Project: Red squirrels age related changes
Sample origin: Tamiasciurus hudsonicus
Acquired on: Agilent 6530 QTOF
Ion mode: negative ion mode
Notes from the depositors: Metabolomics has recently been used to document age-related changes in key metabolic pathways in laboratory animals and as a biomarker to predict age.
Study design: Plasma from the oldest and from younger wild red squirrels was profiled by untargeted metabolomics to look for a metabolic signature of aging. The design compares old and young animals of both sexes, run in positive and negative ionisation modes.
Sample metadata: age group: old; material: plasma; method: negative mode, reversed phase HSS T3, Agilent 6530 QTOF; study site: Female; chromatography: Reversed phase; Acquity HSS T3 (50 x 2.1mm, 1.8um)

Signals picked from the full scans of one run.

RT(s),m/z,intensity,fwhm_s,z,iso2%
30,160.842,1.0e4,3,1,92
30,158.978,2.0e4,3,1,15
31,226.966,9.5e3,3,1,17
32,362.940,1.1e4,2,-,-
33,452.924,1.6e5,3,1,3
33,520.911,1.5e5,3,1,3
33,588.899,1.5e5,3,1,4
33,656.886,1.0e5,3,1,4
33,724.874,9.3e4,2,1,4
33,792.862,7.7e4,2,1,-
33,860.849,5.6e4,2,1,4
33,928.836,4.3e4,2,1,5
33,996.824,3.2e4,2,1,-
33,826.855,2.6e4,2,-,-
33,758.868,2.5e4,2,-,-
33,894.845,2.1e4,2,-,-
33,962.832,1.8e4,2,-,-
33,672.859,1.3e4,2,-,-
33,740.848,1.3e4,2,-,-
33,690.881,1.2e4,2,-,-
33,808.835,1.0e4,2,-,-
33,800.848,9.6e3,2,-,-
33,834.844,9.5e3,2,-,-
33,868.835,9.2e3,2,-,-
33,902.831,9.0e3,2,-,-
33,793.362,8.8e3,2,2,-
33,766.856,8.4e3,3,-,-
33,112.986,3.3e5,4,1,1
33,248.961,2.0e5,3,1,2
33,316.948,1.9e5,3,1,2
33,384.936,1.6e5,3,1,2
33,180.973,7.7e4,3,1,1
33,604.872,1.8e4,2,1,9
33,536.884,1.4e4,2,-,-
33,468.897,1.1e4,2,1,11
34,510.882,3.4e4,2,-,-
34,442.894,3.3e4,2,-,-
34,374.907,3.2e4,2,-,-
34,646.856,2.1e4,2,-,-
34,782.834,1.4e4,2,-,-
34,526.864,8.5e3,2,-,-
34,102.957,7.1e4,3,-,-
34,238.931,5.4e4,2,-,-
34,306.919,5.4e4,2,-,-
34,296.890,4.6e4,2,-,-
34,298.888,2.9e4,2,-,-
34,364.878,2.6e4,2,-,-
34,104.954,2.3e4,3,-,-
34,308.916,1.7e4,2,-,-
34,240.929,1.7e4,3,-,-
34,170.944,1.7e4,3,-,-
34,366.875,1.6e4,2,-,-
34,424.834,1.2e4,2,-,-
34,422.837,1.1e4,2,-,-
34,376.904,1.1e4,2,-,-
35,286.861,3.4e4,2,-,-
35,288.858,3.2e4,2,-,-
35,228.902,3.0e4,2,-,-
35,230.900,2.0e4,2,-,-
35,354.849,1.5e4,2,-,-
35,356.847,1.4e4,2,-,-
35,346.817,1.4e4,3,-,-
39,157.036,4.5e4,3,-,-
39,315.093,3.4e4,3,-,-
39,955.972,1.2e4,7,-,-
39,126.904,1.0e4,3,-,-
39,135.030,4.4e5,3,1,-
39,225.061,1.2e4,4,-,-
40,179.056,4.4e4,4,-,-
40,377.085,2.3e4,3,1,39
40,256.059,1.6e4,3,-,-
40,185.022,1.2e4,4,-,-
40,274.103,1.2e4,3,-,-
41,149.045,2.6e5,3,-,-
41,133.014,9.8e4,3,1,-
41,254.981,4.8e4,3,-,-
41,199.037,2.9e4,3,-,-
41,173.092,2.8e4,4,-,-
41,144.030,2.5e4,4,-,-
41,329.108,2.3e4,3,-,-
41,119.035,1.6e4,5,-,-
41,178.063,1.1e4,3,-,-
41,201.035,9.9e3,3,-,-
41,207.005,8.7e3,5,-,-
41,197.807,5.6e4,8,1,47
41,195.810,4.6e4,8,1,-
41,229.047,3.9e4,4,-,-
41,231.046,1.5e4,4,-,-
42,116.035,1.2e4,4,-,-
43,145.014,9.0e4,3,-,-
43,101.024,1.6e4,3,-,-
43,202.973,1.5e4,3,-,-
43,224.956,1.3e4,3,-,-
44,279.039,1.4e4,6,1,-
44,270.960,1.2e4,4,1,38
45,191.019,1.4e5,4,1,-
45,248.978,2.0e4,4,1,-
52,146.983,3.3e4,12,1,31
52,269.087,2.9e4,11,1,3
52,125.001,1.7e4,11,-,-
